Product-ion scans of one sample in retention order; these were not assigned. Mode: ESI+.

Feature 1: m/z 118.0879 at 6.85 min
[
118.088,1.000
]

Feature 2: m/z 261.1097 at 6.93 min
[
109.349,0.041;
261.108,1.000
]

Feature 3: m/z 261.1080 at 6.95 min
[
260.089,0.044;
260.203,0.099;
261.062,0.113;
261.109,1.000
]

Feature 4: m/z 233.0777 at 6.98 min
[
178.828,0.018;
233.077,1.000
]

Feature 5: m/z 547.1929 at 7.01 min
[
149.057,0.096;
231.063,0.063;
233.077,0.148;
234.085,0.088;
283.044,0.074;
333.209,0.050;
335.093,0.042;
337.099,1.000;
338.106,0.468;
339.082,0.081;
376.138,0.057;
544.957,0.047
]

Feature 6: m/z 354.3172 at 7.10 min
[
139.133,0.057;
148.082,0.249;
158.116,0.199;
314.274,0.199;
331.303,0.418;
332.123,0.188;
332.303,0.130;
338.327,0.341;
350.319,0.126;
352.200,0.084;
352.304,0.264;
354.313,1.000
]

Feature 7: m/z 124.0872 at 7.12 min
[
107.061,0.056;
124.087,1.000
]

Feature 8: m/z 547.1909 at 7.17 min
[
233.072,0.253;
336.964,0.055;
337.098,1.000;
338.110,0.218
]

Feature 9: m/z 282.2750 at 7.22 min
[
86.099,0.207;
105.060,0.097;
109.092,0.043;
109.107,0.067;
135.111,0.311;
151.119,0.094;
163.136,0.124;
193.181,0.167;
199.155,0.167;
200.126,0.120;
227.198,0.120;
240.257,0.151;
243.215,0.191;
247.229,0.535;
265.227,0.164;
265.253,0.268;
265.309,0.100;
266.259,0.194;
282.273,1.000
]

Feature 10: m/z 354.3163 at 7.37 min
[
147.089,0.063;
164.168,0.093;
187.136,0.113;
226.954,0.113;
227.120,0.153;
230.104,0.173;
230.138,0.209;
233.069,0.043;
235.113,0.133;
331.297,0.714;
332.234,0.123;
332.263,0.113;
332.303,0.179;
332.329,0.206;
332.902,0.043;
349.317,0.438;
352.215,0.183;
352.365,0.133;
354.314,1.000
]

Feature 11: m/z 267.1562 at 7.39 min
[
205.183,0.242;
208.136,0.225;
231.065,0.057;
245.053,0.144;
267.155,1.000
]

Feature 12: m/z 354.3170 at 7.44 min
[
113.060,0.095;
115.060,0.153;
145.105,0.097;
151.106,0.047;
203.032,0.111;
313.291,0.132;
331.100,0.074;
331.160,0.042;
331.247,0.163;
331.303,0.761;
332.308,0.105;
333.310,0.134;
351.429,0.095;
354.314,1.000
]

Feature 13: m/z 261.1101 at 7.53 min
[
135.115,1.000
]

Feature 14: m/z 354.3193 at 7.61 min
[
95.018,1.000;
95.080,0.600;
117.070,0.900;
131.088,0.530;
148.089,0.490;
220.180,0.400;
233.078,0.360;
235.246,0.490;
243.225,0.660;
251.002,0.480;
303.234,0.460;
310.039,0.180;
313.292,0.330;
331.269,0.820;
331.306,0.780;
332.302,0.520;
333.293,0.380;
349.054,0.210;
351.299,0.380;
352.169,0.300
]

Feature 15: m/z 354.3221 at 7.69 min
[
100.056,0.238;
117.074,0.287;
118.080,0.297;
151.147,0.238;
172.078,0.188;
177.128,0.124;
216.913,0.084;
218.939,0.233;
222.051,0.346;
230.120,0.257;
251.258,0.218;
313.260,0.178;
313.312,0.282;
331.304,0.990;
332.303,0.139;
337.249,0.188;
354.322,1.000
]

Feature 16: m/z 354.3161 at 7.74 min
[
95.013,0.031;
117.053,0.091;
118.073,0.120;
147.022,0.098;
163.117,0.151;
283.164,0.089;
312.953,0.120;
313.278,0.345;
314.277,0.113;
329.286,0.101;
330.356,0.034;
331.276,0.273;
331.306,0.765;
331.682,0.043;
332.309,0.292;
333.229,0.043;
349.315,0.149;
354.319,1.000
]

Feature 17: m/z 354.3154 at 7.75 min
[
97.102,0.195;
147.095,0.168;
161.098,0.159;
185.129,0.147;
222.038,0.186;
230.139,0.177;
303.188,0.100;
312.143,0.068;
313.282,0.121;
314.251,0.136;
314.289,0.221;
331.214,0.077;
331.245,0.118;
331.304,1.000;
332.297,0.262;
332.380,0.068;
336.021,0.059;
337.259,0.047;
341.831,0.153;
352.226,0.136;
354.317,0.947
]

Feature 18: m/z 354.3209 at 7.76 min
[
115.062,0.146;
117.072,0.095;
131.085,0.100;
181.188,0.135;
197.087,0.093;
230.133,0.133;
250.284,0.111;
273.959,0.042;
311.267,0.046;
313.279,0.104;
315.158,0.082;
331.254,0.130;
331.300,0.712;
332.055,0.029;
332.195,0.113;
332.260,0.135;
332.288,0.093;
332.314,0.168;
333.304,0.093;
336.300,0.049;
349.319,0.117;
354.320,1.000
]

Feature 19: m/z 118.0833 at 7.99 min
[
118.064,0.160;
118.085,1.000
]

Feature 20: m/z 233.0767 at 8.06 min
[
231.107,0.076;
233.076,1.000
]

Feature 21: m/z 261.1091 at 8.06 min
[
105.889,0.850;
233.105,0.850;
259.161,1.000
]

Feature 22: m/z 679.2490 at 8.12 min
[
337.102,0.499;
338.109,0.117;
365.134,1.000;
366.138,0.199
]

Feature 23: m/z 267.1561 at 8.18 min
[
98.919,0.143;
225.258,0.214;
241.089,0.120;
267.155,1.000
]

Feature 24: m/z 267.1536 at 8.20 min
[
249.144,0.158;
267.154,1.000
]

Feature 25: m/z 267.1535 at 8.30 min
[
107.974,0.107;
179.103,0.173;
245.050,0.039;
267.151,1.000
]

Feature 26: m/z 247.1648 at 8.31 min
[
107.063,0.182;
124.039,0.155;
124.081,1.000;
189.107,0.080
]

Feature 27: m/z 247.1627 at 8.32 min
[
88.121,0.139;
124.085,1.000;
125.078,0.201;
189.092,0.204;
206.134,0.131;
247.162,0.945
]

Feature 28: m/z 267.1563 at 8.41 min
[
231.060,1.000
]

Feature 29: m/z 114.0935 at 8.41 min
[
113.960,0.209;
114.090,1.000
]

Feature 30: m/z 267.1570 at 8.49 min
[
245.819,0.078;
248.998,0.048;
249.151,0.230;
250.120,0.074;
251.209,0.156;
267.154,1.000
]

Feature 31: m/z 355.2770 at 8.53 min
[
163.067,0.167;
180.137,0.175;
195.172,0.155;
197.859,0.052;
326.343,0.109;
353.184,0.095;
353.314,0.066;
355.276,1.000
]

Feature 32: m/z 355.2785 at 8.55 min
[
217.073,0.145;
222.051,0.152;
251.260,0.137;
281.069,0.190;
318.220,0.070;
331.295,0.089;
332.296,0.164;
353.352,0.094;
355.277,1.000
]

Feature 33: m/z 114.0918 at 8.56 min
[
113.054,0.156;
113.105,0.039;
114.090,1.000
]

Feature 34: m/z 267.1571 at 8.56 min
[
231.067,0.371;
233.099,1.000;
245.059,0.359;
250.148,0.685;
265.130,0.517
]

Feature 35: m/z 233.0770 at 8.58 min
[
232.807,0.038;
233.079,1.000;
233.138,0.154
]

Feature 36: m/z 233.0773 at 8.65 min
[
179.970,1.000
]

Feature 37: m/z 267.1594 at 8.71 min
[
101.063,0.822;
158.074,0.699;
182.156,0.767;
200.934,0.520;
249.121,1.000
]

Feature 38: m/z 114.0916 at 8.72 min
[
113.069,0.173;
114.059,0.142;
114.092,1.000;
114.440,0.047
]

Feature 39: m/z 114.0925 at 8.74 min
[
113.072,0.136;
113.902,0.073;
114.091,1.000;
114.386,0.042
]

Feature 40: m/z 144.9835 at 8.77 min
[
103.955,0.226;
121.965,1.000
]

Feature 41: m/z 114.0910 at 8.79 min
[
86.061,0.032;
114.091,1.000
]

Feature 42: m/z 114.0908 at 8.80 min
[
113.069,0.218;
114.037,0.196;
114.067,0.203;
114.092,1.000
]

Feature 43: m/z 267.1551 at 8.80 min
[
198.019,0.047;
267.157,1.000
]

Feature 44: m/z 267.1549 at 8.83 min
[
100.978,0.549;
119.126,0.254;
129.990,0.620;
163.152,1.000;
165.056,0.225;
209.092,0.521;
249.208,0.634;
265.139,0.577
]

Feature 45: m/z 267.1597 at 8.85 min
[
218.025,0.278;
249.147,0.102;
249.208,0.296;
267.160,1.000
]

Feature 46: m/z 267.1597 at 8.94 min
[
167.100,0.214;
237.104,0.135;
252.037,0.130;
267.158,1.000
]

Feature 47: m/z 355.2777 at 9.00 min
[
254.224,0.514;
265.827,0.771;
351.225,0.514;
353.260,1.000
]

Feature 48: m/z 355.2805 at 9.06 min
[
141.187,0.462;
211.164,0.462;
222.043,0.631;
293.271,1.000;
317.202,1.000;
337.902,0.831;
353.154,0.539;
353.208,0.523
]

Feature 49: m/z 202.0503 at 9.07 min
[
87.036,0.272;
132.108,0.261;
156.100,0.213;
168.851,0.082;
183.140,0.216;
202.050,1.000
]

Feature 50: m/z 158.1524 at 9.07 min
[
157.480,0.123;
158.154,1.000
]

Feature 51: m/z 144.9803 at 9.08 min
[
121.966,0.473;
144.980,1.000
]

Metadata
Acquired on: maXis
Run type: blank
Method: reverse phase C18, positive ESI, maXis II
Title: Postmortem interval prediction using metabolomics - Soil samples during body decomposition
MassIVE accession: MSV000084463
